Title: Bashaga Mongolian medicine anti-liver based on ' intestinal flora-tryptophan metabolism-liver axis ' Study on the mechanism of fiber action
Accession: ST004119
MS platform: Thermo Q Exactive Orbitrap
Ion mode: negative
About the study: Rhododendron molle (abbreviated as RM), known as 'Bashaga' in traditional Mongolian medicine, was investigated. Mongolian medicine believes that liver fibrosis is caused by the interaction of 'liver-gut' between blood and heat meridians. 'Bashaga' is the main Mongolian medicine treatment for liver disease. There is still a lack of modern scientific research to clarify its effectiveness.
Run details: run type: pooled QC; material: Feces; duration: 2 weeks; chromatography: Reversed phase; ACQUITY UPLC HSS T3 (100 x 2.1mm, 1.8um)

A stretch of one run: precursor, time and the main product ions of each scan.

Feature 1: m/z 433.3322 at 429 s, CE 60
m/z (Th): 68.044 92.341 97.223 97.570 136.601 176.414 291.581 308.552 314.667 365.111
Relative intensity: 72 100 76 73 73 80 83 81 82 96

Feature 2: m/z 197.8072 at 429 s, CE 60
m/z (Th): 61.987 74.911 79.005 96.988 160.841 162.838 163.838 165.125 197.808
Relative intensity: 17 2 2 2 35 100 2 2 2

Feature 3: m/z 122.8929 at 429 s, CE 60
m/z (Th): 50.728 52.121 55.200 56.716 69.252 71.402 71.753 75.246 76.338 83.595 118.311
Relative intensity: 85 74 78 81 81 93 94 86 90 100 96

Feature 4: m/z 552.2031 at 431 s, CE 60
m/z (Th): 78.958 99.924 449.893 526.257
Relative intensity: 100 5 4 4

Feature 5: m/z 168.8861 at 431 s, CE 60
m/z (Th): 61.987 95.317 122.893 132.868
Relative intensity: 100 8 91 9

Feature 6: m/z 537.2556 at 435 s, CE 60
m/z (Th): 55.907 61.987 78.958 96.959
Relative intensity: 3 100 90 6

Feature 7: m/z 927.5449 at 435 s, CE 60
m/z (Th): 75.877 78.958 214.118 255.231 271.109 285.148 382.466 401.701 655.610 762.126 813.966
Relative intensity: 2 100 2 3 2 3 2 3 2 2 2

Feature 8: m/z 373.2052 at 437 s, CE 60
m/z (Th): 79.956
Relative intensity: 100

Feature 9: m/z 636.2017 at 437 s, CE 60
m/z (Th): 61.987 78.958 114.153 125.872 126.879 127.869 159.859 230.245 375.303
Relative intensity: 17 100 14 29 14 72 17 18 16

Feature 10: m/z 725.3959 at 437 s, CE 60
m/z (Th): 56.062 59.012 71.012 249.035 267.176 298.137 371.112 521.068 557.654
Relative intensity: 36 48 100 49 49 55 48 60 61

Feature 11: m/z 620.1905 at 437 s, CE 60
m/z (Th): 78.958 163.184 269.146 382.149 397.763
Relative intensity: 100 17 21 16 14

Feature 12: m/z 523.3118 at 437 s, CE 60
m/z (Th): 78.957 96.959 122.005 135.157 468.686
Relative intensity: 100 95 84 75 81

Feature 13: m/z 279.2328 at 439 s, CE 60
m/z (Th): 57.033 84.308 92.342 104.678 235.026 260.297
Relative intensity: 52 40 100 41 43 50

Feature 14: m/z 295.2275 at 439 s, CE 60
m/z (Th): 52.239 82.848 92.342 101.727 111.978 133.103
Relative intensity: 10 12 100 14 13 13

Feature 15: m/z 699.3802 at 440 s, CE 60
m/z (Th): 59.012 71.013 78.958 146.849 313.302 603.532
Relative intensity: 100 94 85 76 84 92

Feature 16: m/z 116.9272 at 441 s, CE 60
m/z (Th): 99.924 100.925 116.927
Relative intensity: 100 12 15

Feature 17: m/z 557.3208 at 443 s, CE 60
m/z (Th): 61.987 78.958
Relative intensity: 100 3

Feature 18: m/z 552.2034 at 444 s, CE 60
m/z (Th): 61.987 62.056 64.948 78.958 79.985 99.924 145.865 260.305
Relative intensity: 5 5 6 100 6 7 6 6

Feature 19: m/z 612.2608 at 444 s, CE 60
m/z (Th): 59.892 60.038 99.924 116.927 222.199 385.684
Relative intensity: 3 3 76 100 4 3

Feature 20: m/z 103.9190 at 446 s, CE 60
m/z (Th): 53.465 56.236 57.136 64.103 67.511 72.332 78.041 81.253 87.924 92.340 92.346 103.919
Relative intensity: 19 19 17 20 20 19 18 20 93 100 42 99

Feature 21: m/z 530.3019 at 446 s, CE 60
m/z (Th): 78.958 94.860 238.809 241.962 415.461
Relative intensity: 100 12 12 13 16

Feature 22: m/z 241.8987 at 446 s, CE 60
m/z (Th): 58.782 61.987 76.648 82.147 91.859 92.340 92.345 103.919
Relative intensity: 4 22 4 4 5 5 5 100

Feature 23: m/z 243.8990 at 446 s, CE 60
m/z (Th): 61.987 89.924 119.923
Relative intensity: 100 2 2

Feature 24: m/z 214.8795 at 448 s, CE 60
m/z (Th): 55.909 61.987 77.879 104.089 122.893 125.872 126.880 144.008
Relative intensity: 1 63 2 1 100 4 3 22

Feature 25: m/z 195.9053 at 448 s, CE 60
m/z (Th): 61.592 61.987 66.437 78.442 84.522 86.711 103.919 160.841
Relative intensity: 2 8 2 2 2 2 32 100

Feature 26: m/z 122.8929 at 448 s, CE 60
m/z (Th): 55.153 64.277 68.996 75.189 81.555 83.777
Relative intensity: 82 94 87 100 93 80

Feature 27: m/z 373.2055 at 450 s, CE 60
m/z (Th): 79.956
Relative intensity: 100

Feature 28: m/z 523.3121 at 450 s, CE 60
m/z (Th): 61.987 62.081 78.957 79.956 339.793
Relative intensity: 17 11 100 14 13

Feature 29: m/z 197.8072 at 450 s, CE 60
m/z (Th): 61.907 61.987 160.841 162.838 163.839
Relative intensity: 1 12 37 100 2

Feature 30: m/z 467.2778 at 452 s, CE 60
m/z (Th): 78.958 96.968 152.995
Relative intensity: 100 3 4

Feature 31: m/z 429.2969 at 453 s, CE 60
m/z (Th): 74.023 84.906 87.055 89.103 99.055
Relative intensity: 23 21 100 28 30

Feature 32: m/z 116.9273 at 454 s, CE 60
m/z (Th): 99.924 100.924 101.923 116.927
Relative intensity: 100 12 1 15

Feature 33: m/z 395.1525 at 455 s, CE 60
m/z (Th): 82.023 99.924 116.928 128.970 170.060
Relative intensity: 20 100 33 25 23

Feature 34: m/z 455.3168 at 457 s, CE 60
m/z (Th): 67.890 83.049 160.840 344.882 455.315
Relative intensity: 49 98 66 71 100

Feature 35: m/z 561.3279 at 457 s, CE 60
m/z (Th): 70.311 74.407 92.340 108.087 153.185
Relative intensity: 42 37 100 44 45

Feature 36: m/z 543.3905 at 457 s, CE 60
m/z (Th): 124.951 213.081 405.725 420.327 451.755
Relative intensity: 78 100 94 94 96

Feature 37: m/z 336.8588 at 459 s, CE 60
m/z (Th): 51.015 53.015 98.968 167.831
Relative intensity: 72 73 90 100

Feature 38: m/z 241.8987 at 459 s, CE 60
m/z (Th): 61.987 103.919 119.079 145.868 169.182 235.154
Relative intensity: 23 100 2 2 2 2

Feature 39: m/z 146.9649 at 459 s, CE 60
m/z (Th): 61.987 87.924
Relative intensity: 100 2

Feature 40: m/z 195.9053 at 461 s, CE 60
m/z (Th): 55.931 61.987 62.908 70.081 78.958 100.964 103.919 108.102 160.841 161.843 182.798
Relative intensity: 2 11 1 2 2 2 49 2 100 2 2

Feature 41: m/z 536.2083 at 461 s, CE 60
m/z (Th): 78.958 96.959 99.924 207.815 363.937 396.831
Relative intensity: 100 9 5 6 6 6

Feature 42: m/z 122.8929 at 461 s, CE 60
m/z (Th): 52.120 54.177 54.199 56.985 92.344 95.654
Relative intensity: 70 84 77 86 100 92

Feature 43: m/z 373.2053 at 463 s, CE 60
m/z (Th): 59.986 67.917 73.996 79.956 119.065
Relative intensity: 2 2 2 100 2

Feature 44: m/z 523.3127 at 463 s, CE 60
m/z (Th): 78.958 96.959 141.116 239.772 318.269 467.797 488.248
Relative intensity: 92 100 24 27 29 32 30

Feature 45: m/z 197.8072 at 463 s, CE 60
m/z (Th): 51.032 61.987 160.841 162.838
Relative intensity: 2 13 35 100

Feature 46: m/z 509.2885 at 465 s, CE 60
m/z (Th): 71.929 78.958 94.029 96.959 189.854 209.925 270.842 504.468
Relative intensity: 9 100 9 14 10 10 9 10

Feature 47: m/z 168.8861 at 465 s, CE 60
m/z (Th): 51.869 61.987 70.803 71.585 77.469 79.113 82.244 88.438 96.350 104.627 122.893 125.674 126.453
Relative intensity: 14 100 19 16 22 15 18 16 17 15 66 18 18

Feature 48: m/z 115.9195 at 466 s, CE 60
m/z (Th): 97.930 99.924 100.924 115.919
Relative intensity: 2 100 4 10

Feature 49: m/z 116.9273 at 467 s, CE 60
m/z (Th): 99.924 100.925 116.927
Relative intensity: 100 12 13

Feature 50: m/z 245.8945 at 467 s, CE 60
m/z (Th): 61.987 63.991 91.920
Relative intensity: 100 1 3

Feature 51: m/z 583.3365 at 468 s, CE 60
m/z (Th): 61.987 78.958 328.235 498.448
Relative intensity: 100 1 1 1

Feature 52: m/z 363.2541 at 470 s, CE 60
m/z (Th): 81.033 96.958 99.925 120.963 363.251
Relative intensity: 60 100 63 58 63

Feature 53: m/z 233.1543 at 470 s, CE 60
m/z (Th): 50.010 57.968 217.122 233.153
Relative intensity: 10 14 20 100

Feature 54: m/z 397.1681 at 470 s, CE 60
m/z (Th): 66.031 90.102 99.924 116.927
Relative intensity: 10 10 100 70

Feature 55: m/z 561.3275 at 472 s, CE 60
m/z (Th): 61.987 66.033 77.886 97.119 218.958 458.375 521.229
Relative intensity: 100 48 56 54 55 58 65

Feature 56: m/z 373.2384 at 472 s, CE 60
m/z (Th): 79.956 86.117 121.064 149.059 271.168 331.779
Relative intensity: 100 14 12 50 13 15

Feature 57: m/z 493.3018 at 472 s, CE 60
m/z (Th): 69.007 80.067 151.925 167.899 202.887 273.156 315.083 337.801 371.791 374.191
Relative intensity: 67 65 75 75 80 73 100 85 79 83

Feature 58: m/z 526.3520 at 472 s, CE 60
m/z (Th): 51.905 78.958 96.958 151.991 461.126 495.700
Relative intensity: 5 100 14 6 7 7

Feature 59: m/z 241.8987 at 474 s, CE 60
m/z (Th): 51.005 61.987 77.965 103.919 134.892
Relative intensity: 2 28 3 100 3

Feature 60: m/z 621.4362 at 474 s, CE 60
m/z (Th): 60.053 61.987 106.943 109.956 157.934 292.809 431.834 488.925 529.511 578.518
Relative intensity: 63 98 67 74 87 85 78 89 100 96
